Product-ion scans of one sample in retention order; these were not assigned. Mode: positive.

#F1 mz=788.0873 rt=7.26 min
125.0001 : 5 | 184.0735 : 100 | 185.0765 : 26 |
186.0782 : 10 | 769.6477 : 4

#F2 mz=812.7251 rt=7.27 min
125.0006 : 7 | 184.0740 : 100 | 185.0762 : 33 |
794.6609 : 13 | 810.0928 : 9

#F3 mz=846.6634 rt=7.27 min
184.0734 : 49 | 788.6169 : 100

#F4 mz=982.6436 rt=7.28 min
184.0735 : 12 | 788.6130 : 100 | 982.6493 : 17

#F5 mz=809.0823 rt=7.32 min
146.9836 : 5 | 184.0740 : 64 | 361.2720 : 7 |
392.2878 : 16 | 624.5716 : 10 | 625.5724 : 79 |
749.5080 : 7 | 749.5662 : 100 | 806.0279 : 5

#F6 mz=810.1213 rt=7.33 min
125.0004 : 7 | 184.0730 : 100 | 625.5672 : 9 |
626.5696 : 17 | 627.5498 : 7 | 750.4991 : 13 |
750.5714 : 45 | 751.5232 : 9 | 807.6266 : 16 |
810.1260 : 8

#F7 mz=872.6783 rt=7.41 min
184.0731 : 21 | 813.5818 : 5 | 814.6287 : 100

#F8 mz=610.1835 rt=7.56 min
73.0490 : 2 | 147.0664 : 3 | 221.0849 : 10 |
266.9997 : 11 | 281.0524 : 9 | 299.0670 : 4 |
339.2871 : 4 | 355.0704 : 50 | 371.1010 : 3 |
400.9890 : 10 | 401.0192 : 2 | 415.0314 : 5 |
489.0483 : 3 | 575.4989 : 4 | 577.1182 : 13 |
610.1840 : 100

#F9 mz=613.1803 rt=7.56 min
73.0486 : 4 | 147.0686 : 4 | 221.0799 : 4 |
222.0904 : 5 | 224.0867 : 4 | 266.9968 : 3 |
268.9989 : 7 | 282.0505 : 4 | 302.0537 : 4 |
329.9561 : 1 | 355.0781 : 14 | 356.0679 : 12 |
356.0915 : 3 | 357.0698 : 18 | 358.0658 : 26 |
403.9965 : 7 | 613.1808 : 100

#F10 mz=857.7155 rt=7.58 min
116.9686 : 9 | 195.0358 : 100 | 799.6658 : 14

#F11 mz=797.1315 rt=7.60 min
184.0749 : 82 | 603.0248 : 96 | 737.5253 : 100 |
737.5527 : 98 | 737.5689 : 59 | 778.6584 : 48 |
794.5554 : 98

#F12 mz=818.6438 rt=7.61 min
124.9991 : 10 | 184.0733 : 100 | 185.0772 : 9 |
186.0770 : 5 | 612.5989 : 6 | 635.6469 : 9 |
759.5327 : 12 | 760.5824 : 59 | 795.6810 : 9 |
813.6640 : 6 | 813.6954 : 8

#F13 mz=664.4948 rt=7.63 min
383.1413 : 5 | 384.1440 : 5 | 439.2024 : 10 |
440.2063 : 19 | 495.2668 : 30 | 496.2686 : 73 |
551.3264 : 20 | 552.3304 : 74 | 607.3893 : 11 |
608.3932 : 100

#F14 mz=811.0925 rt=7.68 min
146.9821 : 5 | 184.0767 : 14 | 605.6146 : 9 |
626.5776 : 10 | 626.5955 : 18 | 627.5910 : 72 |
750.5573 : 6 | 750.5787 : 43 | 751.5813 : 100

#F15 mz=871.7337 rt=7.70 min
184.0735 : 23 | 812.5654 : 5 | 813.6818 : 100 |
871.7363 : 8

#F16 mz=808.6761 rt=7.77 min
184.0732 : 82 | 252.2700 : 6 | 264.2690 : 50 |
282.2806 : 5 | 362.2773 : 5 | 603.5332 : 6 |
616.6033 : 17 | 625.5197 : 37 | 626.5896 : 6 |
628.6049 : 100 | 630.6199 : 20 | 646.6157 : 26 |
667.6005 : 39 | 721.4712 : 4 | 749.5113 : 45 |
749.5569 : 9 | 780.5607 : 7 | 790.6492 : 5 |
806.0170 : 7

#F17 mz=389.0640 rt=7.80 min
116.9688 : 37 | 134.9799 : 5 | 195.0362 : 100 |
371.0520 : 15

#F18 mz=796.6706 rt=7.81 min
125.0013 : 7 | 184.0734 : 100 | 185.0748 : 7 |
262.2643 : 6 | 616.5986 : 32 | 616.6168 : 11 |
655.5717 : 18 | 778.6534 : 82 | 796.6698 : 74

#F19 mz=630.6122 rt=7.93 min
252.2698 : 6 | 264.2697 : 38 | 282.2811 : 4 |
339.2817 : 3 | 612.6064 : 25 | 617.5088 : 13 |
617.5257 : 9 | 630.6174 : 100

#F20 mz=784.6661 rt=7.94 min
184.0738 : 42 | 236.2367 : 10 | 264.2678 : 13 |
586.5944 : 19 | 604.6006 : 46 | 643.6024 : 10 |
725.5135 : 7 | 766.6520 : 100 | 784.6642 : 58

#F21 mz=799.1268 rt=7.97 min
184.0768 : 10 | 217.0172 : 90 | 411.0491 : 100 |
601.5510 : 14 | 605.0805 : 22 | 618.6003 : 35

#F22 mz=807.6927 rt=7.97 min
184.0739 : 2 | 185.0807 : 1 | 387.2935 : 2 |
388.2899 : 1 | 510.3600 : 1 | 594.6305 : 1 |
624.6270 : 11 | 666.5956 : 1 | 748.5452 : 1 |
748.6182 : 23 | 805.1530 : 2 | 807.6901 : 100

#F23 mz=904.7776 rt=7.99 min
104.1080 : 3 | 184.0731 : 22 | 185.0770 : 4 |
186.0784 : 1 | 605.5554 : 2 | 613.4537 : 2 |
823.6728 : 4 | 823.7152 : 2 | 824.6961 : 2 |
844.5585 : 3 | 874.6273 : 1 | 901.8849 : 1 |
901.9442 : 1 | 904.7804 : 100

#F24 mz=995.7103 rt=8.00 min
184.0729 : 16 | 801.6824 : 100 | 995.7174 : 34

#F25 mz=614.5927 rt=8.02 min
313.2720 : 7 | 314.2766 : 11 | 315.2794 : 7 |
339.2899 : 5 | 340.2931 : 11 | 341.2961 : 10 |
579.5245 : 100

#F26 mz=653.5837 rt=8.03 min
59.0626 : 29 | 149.1297 : 9 | 339.2884 : 100 |
339.3167 : 9 | 355.2790 : 5 | 548.4648 : 23 |
603.5373 : 12 | 603.5754 : 12 | 653.5919 : 61

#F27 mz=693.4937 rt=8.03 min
295.1948 : 21 | 321.2091 : 42 | 339.2180 : 4 |
377.2329 : 13 | 633.4753 : 76 | 693.4966 : 100

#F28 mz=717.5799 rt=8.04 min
184.0778 : 1 | 610.2615 : 10 | 628.3574 : 3 |
717.5812 : 100

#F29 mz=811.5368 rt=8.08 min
146.9807 : 4 | 184.0733 : 100 | 185.0739 : 11 |
217.0189 : 26 | 262.2563 : 5 | 606.5695 : 7 |
616.1779 : 6 | 617.1816 : 12 | 617.1970 : 6 |
617.5151 : 75 | 628.5295 : 13 | 670.6137 : 6 |
751.5164 : 6 | 752.5290 : 20 | 752.5787 : 7 |
793.6736 : 15 | 809.0370 : 7 | 809.0892 : 5 |
811.5409 : 32

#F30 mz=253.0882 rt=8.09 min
59.0640 : 46 | 116.9687 : 76 | 134.9799 : 4 |
195.0372 : 100 | 253.0904 : 9

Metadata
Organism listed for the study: Homo sapiens/Rattus norvegicus
Method: QTOF positive mode
Dataset: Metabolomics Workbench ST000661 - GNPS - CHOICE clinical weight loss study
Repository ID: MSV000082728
